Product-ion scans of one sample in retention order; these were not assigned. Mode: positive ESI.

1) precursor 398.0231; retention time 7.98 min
79.889 2
90.022 3
99.072 3
112.058 3
113.033 2
113.932 3
255.879 3
326.964 14
344.974 100
345.974 22
377.856 3
388.350 3

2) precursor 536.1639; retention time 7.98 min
73.047 17
149.044 34
167.055 20
221.084 6
281.051 29
299.060 100
300.061 7
310.352 5
344.975 21
415.036 10
503.825 5

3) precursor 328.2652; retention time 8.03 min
59.050 7
75.027 71
76.040 3
93.037 21
95.086 3
98.984 100
99.044 3
109.102 2
117.073 20
194.080 2
211.075 3
264.873 2
286.218 7
304.228 13

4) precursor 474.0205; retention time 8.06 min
344.973 2
402.910 3
402.963 100
403.963 29
404.943 12

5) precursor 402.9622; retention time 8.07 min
57.071 8
113.938 13
149.045 15
166.076 9
167.056 17
167.070 11
219.764 10
291.686 13
360.236 22
402.963 100

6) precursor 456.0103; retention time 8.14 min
266.026 2
402.963 100
403.962 28
404.943 25
405.943 4
422.954 3

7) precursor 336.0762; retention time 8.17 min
90.023 3
114.092 20
149.023 19
177.054 5
215.208 3
215.229 3
229.001 12
267.001 3
268.977 100
269.978 18
270.957 4
285.009 83
286.008 13
308.901 3

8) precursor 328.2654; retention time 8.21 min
75.027 100
76.040 2
84.081 2
93.037 33
98.984 85
114.091 3
117.073 20
242.229 3
268.262 16
286.218 11
304.229 13

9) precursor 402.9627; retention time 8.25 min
107.086 15
127.970 8
149.045 14
238.808 12
262.816 14
360.237 22
361.244 13
402.962 100

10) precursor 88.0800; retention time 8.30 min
60.081 14
61.029 58
70.066 86
72.045 100

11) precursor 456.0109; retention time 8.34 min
99.851 2
194.120 2
263.330 2
402.963 100
403.963 26
404.942 20
405.939 3
409.806 2

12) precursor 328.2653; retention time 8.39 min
75.027 100
76.026 2
93.037 31
95.086 2
98.984 61
117.073 14
286.219 13
304.229 16

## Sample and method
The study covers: Bacteria, Fungi
Mass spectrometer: Q Exactive Plus
Preparation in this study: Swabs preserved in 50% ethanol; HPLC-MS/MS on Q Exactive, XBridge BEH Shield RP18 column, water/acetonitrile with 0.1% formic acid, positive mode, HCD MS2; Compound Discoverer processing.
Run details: setting: high humidity chamber (94% relative humidity); material: building material coupon swab
Dataset: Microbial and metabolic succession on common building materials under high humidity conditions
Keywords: metabolomics, built environment
